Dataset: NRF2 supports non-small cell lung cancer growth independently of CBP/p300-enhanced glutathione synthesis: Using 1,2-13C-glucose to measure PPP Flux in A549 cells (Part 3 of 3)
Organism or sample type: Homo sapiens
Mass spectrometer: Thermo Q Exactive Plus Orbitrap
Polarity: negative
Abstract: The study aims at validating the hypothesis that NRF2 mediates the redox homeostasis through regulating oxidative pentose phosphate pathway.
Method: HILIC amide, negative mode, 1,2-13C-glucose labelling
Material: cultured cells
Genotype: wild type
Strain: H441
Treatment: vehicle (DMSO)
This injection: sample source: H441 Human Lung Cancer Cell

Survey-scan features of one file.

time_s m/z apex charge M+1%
257 458.076 1.3e6 - -
257 879.045 1.1e6 - -
257 294.069 9.6e5 - -
257 96.757 8.2e5 - -
257 294.058 6.9e5 - -
257 540.079 6.6e5 - -
257 704.083 5.2e5 - -
257 79.561 3.1e5 - -
258 212.054 2.6e6 - -
258 387.000 2.1e6 - -
258 717.045 1.7e6 - -
258 376.072 1.3e6 - -
258 386.781 1.3e6 - -
258 130.061 1.0e6 - -
258 70.338 2.9e6 - -
258 61.226 1.4e6 - -
258 61.338 1.0e6 - -
258 222.912 8.0e5 - -
258 117.258 6.3e5 - -
258 70.450 5.9e5 - -
258 79.450 1.4e6 - -
258 621.025 7.7e5 - -
258 239.077 6.6e5 - -
258 136.032 4.4e5 - -
258 77.893 3.8e5 - -
258 111.019 3.5e5 - -
258 305.047 7.0e5 - -
258 141.965 3.6e5 - -
259 119.034 6.8e5 - -
259 387.060 6.6e5 - -
259 550.614 4.4e5 - -
259 458.063 5.1e5 - -
259 635.041 3.2e6 - -
259 390.034 9.4e5 - -
259 468.701 8.0e5 - -
259 179.055 3.9e5 - -
259 124.000 5.1e6 - -
259 307.028 4.8e6 - -
259 248.999 3.0e6 - -
259 331.003 2.0e6 - -
259 495.009 1.6e6 - -
259 101.023 1.0e6 - -
259 659.015 9.6e5 - -
259 76.256 8.1e5 - -
259 61.338 7.6e5 - -
259 283.264 3.6e5 - -
260 166.995 2.5e6 - -
260 145.013 1.4e6 - -
260 577.012 1.2e6 - -
260 251.006 3.3e5 - -
260 413.005 1.6e6 - -
260 223.008 1.1e6 - -
260 741.019 5.4e5 - -
260 127.046 5.4e5 - -
260 70.337 7.9e5 - -
260 223.129 7.3e5 - -
260 551.457 4.2e5 - -
260 137.759 4.1e5 - -
261 141.027 1.2e6 - -
261 95.980 8.5e5 - -
261 370.011 6.4e5 - -
261 636.044 5.9e5 - -
261 82.002 8.4e5 - -
261 528.067 9.2e5 - -
261 144.024 5.0e5 - -
261 294.982 4.2e5 - -
262 79.450 1.3e6 - -
262 118.050 3.5e6 - -
262 387.053 1.9e6 - -
262 610.070 5.8e5 - -
262 288.008 4.9e5 - -
262 553.038 5.0e6 - -
262 117.018 1.8e6 - -
262 446.063 1.6e6 - -
262 186.038 8.7e5 - -
262 550.616 4.8e5 - -
262 454.997 4.4e5 - -
262 799.047 4.2e5 - -
262 199.022 3.4e5 - -
262 364.061 1.7e6 - -
262 387.267 1.0e6 - -
262 221.004 9.8e5 - -
262 68.781 5.2e5 - -
262 549.017 5.1e5 - -
262 469.351 5.1e5 - -
262 385.011 5.1e5 - -
262 467.014 4.5e5 - -
263 282.057 1.6e6 - -
263 305.192 1.1e6 - -
263 61.338 8.3e5 - -
263 303.007 6.2e5 - -
263 526.988 5.8e5 - -
263 783.027 1.6e6 1 37
263 662.062 9.0e5 - -
263 472.038 1.1e6 - -
263 469.002 9.8e5 - -
263 423.113 6.7e5 - -
264 341.109 3.2e6 1 22
264 498.056 1.9e6 - -
264 401.130 1.4e6 - -
264 252.047 1.4e6 - -
264 483.133 1.0e6 - -
264 416.053 2.6e6 - -
264 334.050 2.5e6 - -
264 580.059 1.2e6 - -
264 649.050 6.1e5 - -
264 165.040 5.8e5 - -
264 300.992 5.8e5 - -
264 320.997 5.7e5 - -
264 382.995 5.1e5 - -
264 812.054 3.9e5 - -
265 566.044 5.0e6 1 14
265 142.011 1.0e6 - -
265 306.019 1.0e6 - -
265 197.006 7.8e5 - -
265 115.003 6.2e5 - -
265 238.031 2.9e6 - -
265 730.050 1.6e6 - -
265 648.047 3.3e6 - -
265 387.060 6.2e5 - -
265 308.031 4.9e5 - -
265 359.999 4.7e5 - -
265 179.055 4.2e5 - -
265 266.062 4.1e5 - -
265 524.005 3.9e5 - -
266 184.058 1.5e6 - -
266 141.005 1.3e6 - -
266 430.069 8.2e5 - -
266 126.995 6.1e5 - -
266 137.759 3.5e5 - -
266 102.055 1.2e6 - -
266 348.065 1.0e6 - -
266 305.000 8.7e5 - -
266 166.043 6.4e5 - -
266 70.450 4.7e5 - -
266 305.009 2.0e6 - -
266 61.338 8.3e5 - -
266 512.072 7.5e5 - -
266 158.938 5.6e5 - -
266 79.450 1.2e6 - -
267 454.997 5.1e5 - -
267 551.453 3.4e5 - -
267 469.360 6.1e5 - -
267 799.047 5.9e5 - -
267 156.990 4.6e5 - -
267 95.980 5.2e5 - -
267 225.024 1.8e6 - -
267 155.032 4.3e5 - -
268 380.106 3.9e6 1 13
268 462.109 2.5e6 1 19
268 544.112 1.7e6 1 22
268 626.115 1.4e6 - -
268 708.118 5.9e5 - -
268 305.196 1.2e6 - -
268 284.087 8.7e5 - -
268 127.047 5.9e5 - -
268 366.089 5.2e5 - -
268 154.098 4.8e5 - -
268 387.273 1.0e6 - -
268 808.136 1.0e6 - -
268 712.117 3.6e5 - -
269 466.107 1.2e6 - -
269 727.136 4.3e5 - -
269 78.958 3.6e5 - -
269 124.001 4.8e6 - -
269 302.101 1.9e6 - -
269 384.104 9.4e5 - -
269 111.019 4.7e5 - -
269 644.130 3.3e6 1 32
269 473.074 1.6e6 - -
269 630.114 5.9e5 - -
269 152.995 5.7e5 - -
269 637.081 4.8e5 - -
269 386.986 3.9e5 - -
270 391.072 1.9e6 - -
270 309.068 1.9e6 - -
270 726.133 1.7e6 - -
270 119.016 1.2e6 - -
270 555.077 7.3e5 - -
270 127.005 5.5e5 - -
270 142.074 3.6e5 - -
270 197.057 1.7e6 - -
270 548.111 8.1e5 - -
270 246.042 5.6e5 - -
270 195.050 8.2e5 - -
271 304.851 1.2e6 - -
271 228.068 7.7e5 - -
271 222.912 7.6e5 - -
271 223.031 8.7e5 - -
271 116.971 1.3e6 - -
271 468.701 5.6e5 - -
271 386.780 9.5e5 - -
272 372.999 4.9e5 - -
272 118.968 4.4e5 - -
272 223.010 7.0e5 - -
272 171.027 4.2e5 - -
272 370.011 4.0e5 - -
272 350.045 1.6e6 - -
272 79.450 1.0e6 - -
272 61.338 6.3e5 - -
272 687.008 5.5e5 - -
272 172.022 5.4e5 - -
272 511.018 4.8e5 - -
272 70.450 3.9e5 - -
272 422.062 3.5e5 - -
272 104.034 3.9e6 - -
272 295.052 2.3e6 - -
272 387.053 1.6e6 - -
272 268.042 1.5e6 - -
272 68.781 4.5e5 - -
273 82.002 9.0e5 - -
273 199.033 7.8e5 - -
273 223.031 7.7e5 - -
273 181.009 5.6e5 - -
273 114.019 5.6e5 - -
273 377.056 2.4e6 - -
273 459.059 2.1e6 - -
273 141.028 1.1e6 - -
273 99.005 9.7e5 - -
273 141.023 4.4e6 - -
273 678.054 3.4e6 - -
273 141.025 2.6e6 - -
273 624.065 2.0e6 1 33
273 582.035 1.0e6 - -
273 788.072 4.8e5 - -
273 363.040 3.6e5 - -
273 460.058 4.4e6 1 14
273 148.052 3.0e6 - -
273 543.065 1.1e6 - -
273 364.040 6.3e5 - -
273 179.038 5.5e5 - -
273 78.958 4.7e5 - -
274 378.055 4.3e6 1 15
274 662.053 7.9e5 - -
274 396.046 2.6e6 - -
274 760.057 1.3e6 - -
274 705.067 9.8e5 - -
274 150.058 7.0e5 - -
274 446.043 6.3e5 - -
274 679.057 6.3e5 1 64
274 66.229 3.9e5 - -
274 236.015 3.1e6 - -
274 542.061 2.9e6 - -
274 318.018 2.8e6 - -
274 400.022 2.1e6 1 21
274 541.060 2.0e6 - -
274 623.062 1.9e6 - -
274 418.028 1.9e6 - -
274 523.051 1.5e6 - -
274 519.076 1.4e6 - -
274 500.032 1.4e6 - -
274 497.094 1.2e6 - -
274 315.081 1.2e6 - -
274 282.036 1.1e6 - -
274 149.055 1.0e6 - -
274 272.089 8.6e5 - -
274 706.068 8.3e5 - -
274 787.068 5.4e5 - -
274 499.050 5.1e5 - -
274 64.228 4.0e5 - -
274 102.055 4.6e6 1 16
274 128.034 4.5e6 1 7
274 359.045 2.0e6 - -
274 742.051 1.7e6 - -
274 605.054 1.5e6 - -
274 337.063 1.4e6 - -
274 441.048 1.3e6 - -
274 492.065 9.4e5 - -
274 171.037 8.9e5 - -
274 127.046 6.7e5 - -
274 320.025 4.2e5 - -
274 487.069 3.9e5 - -
274 336.047 3.2e5 - -
274 566.035 3.2e5 - -
275 660.047 4.5e6 1 27
275 482.025 2.1e6 1 18
275 95.980 4.8e5 - -
275 498.047 2.2e6 - -
275 564.028 2.1e6 - -
275 646.031 9.6e5 - -
275 113.035 7.8e5 - -
275 237.018 4.7e5 - -
275 254.044 3.8e5 - -
275 109.985 3.3e5 - -
275 744.055 5.8e5 - -
275 687.008 5.1e5 - -
275 743.053 4.7e5 - -
276 387.274 9.2e5 - -
276 469.359 5.7e5 - -
276 361.860 5.2e5 - -
276 156.990 4.5e5 - -
276 223.127 7.4e5 - -
276 386.993 6.1e5 - -
276 485.004 5.4e5 - -
276 554.040 5.3e5 - -
276 111.019 4.4e5 - -
276 135.029 3.0e5 - -
276 305.196 1.2e6 - -
276 112.050 3.9e5 - -
276 144.023 3.5e5 - -
276 70.338 1.8e6 - -
276 119.034 4.3e5 - -
277 797.042 3.9e6 - -
277 783.026 9.5e5 - -
277 61.338 5.2e5 - -
277 305.000 5.1e5 - -
277 621.026 3.7e5 - -
277 702.027 8.4e5 - -
277 79.450 8.1e5 - -
277 159.029 6.1e5 - -
277 359.120 4.8e5 - -
277 567.006 4.3e5 - -
277 70.450 3.4e5 - -
277 87.008 3.0e6 - -
277 212.979 4.6e5 - -
277 97.027 3.3e5 - -
278 620.023 1.3e6 - -
278 386.778 7.9e5 - -
278 291.016 4.7e5 - -
278 154.011 3.9e5 - -
278 370.011 3.3e5 - -
278 222.062 3.2e6 - -
278 236.015 2.5e6 - -
278 117.018 7.2e5 - -
278 321.080 6.6e5 - -
278 716.043 3.4e6 - -
278 125.023 1.9e6 - -
278 79.450 8.3e5 - -
278 168.988 8.2e5 - -
278 134.036 4.7e5 - -
278 132.029 3.4e6 - -
278 318.018 1.4e6 - -
278 99.007 1.1e6 - -
278 879.045 6.9e5 - -
278 468.698 6.0e5 - -
278 71.013 4.6e5 - -
278 129.018 3.2e5 - -
279 304.849 1.1e6 - -
279 305.009 8.7e5 - -
279 222.911 6.5e5 - -
279 714.956 2.8e6 - -
279 621.961 1.2e6 - -
279 796.959 1.1e6 - -
279 387.279 4.3e5 - -
279 632.952 3.7e6 - -
279 514.951 1.9e6 - -
279 692.975 1.8e6 - -
279 550.949 1.8e6 - -
279 673.954 1.1e6 - -
279 596.955 1.0e6 - -
279 580.959 1.0e6 - -
279 448.969 7.9e5 - -
280 365.964 3.1e6 1 30
280 670.909 2.2e6 - -
280 558.894 2.1e6 - -
280 599.896 1.8e6 - -
280 528.926 1.8e6 - -
280 569.927 1.6e6 - -
280 610.931 1.5e6 - -
280 651.930 1.2e6 - -
280 752.912 9.9e5 - -
280 425.902 9.4e5 - -
280 566.923 8.2e5 - -
280 681.899 7.9e5 - -
280 662.922 6.0e5 - -
280 305.200 4.8e5 - -
280 592.888 4.4e5 - -
280 629.865 1.5e6 - -
280 640.898 1.5e6 - -
280 269.946 3.4e5 - -
280 283.961 2.9e6 - -
280 284.962 1.2e6 - -
280 664.817 7.9e5 - -
280 277.033 5.8e5 - -
281 484.920 3.2e6 - -
281 160.961 1.6e6 - -
281 384.822 8.1e5 - -
281 343.899 6.9e5 - -
281 344.830 4.8e5 - -
281 484.878 4.5e5 - -
281 762.711 2.2e6 - -
281 582.813 1.8e6 - -
281 413.866 1.6e6 - -
281 637.810 1.1e6 - -
281 514.847 1.0e6 - -
281 518.830 9.7e5 - -
281 615.744 7.6e5 - -
281 426.903 6.7e5 - -
281 724.754 5.9e5 - -
281 371.846 5.6e5 - -
281 344.900 5.3e5 - -
281 585.818 5.0e5 - -
281 850.721 5.0e5 - -
281 246.960 4.7e6 - -
281 220.899 4.4e6 - -
281 544.774 3.8e6 - -
281 306.898 2.4e6 - -
281 631.760 2.3e6 - -
281 718.747 2.0e6 - -
281 460.818 1.0e6 - -
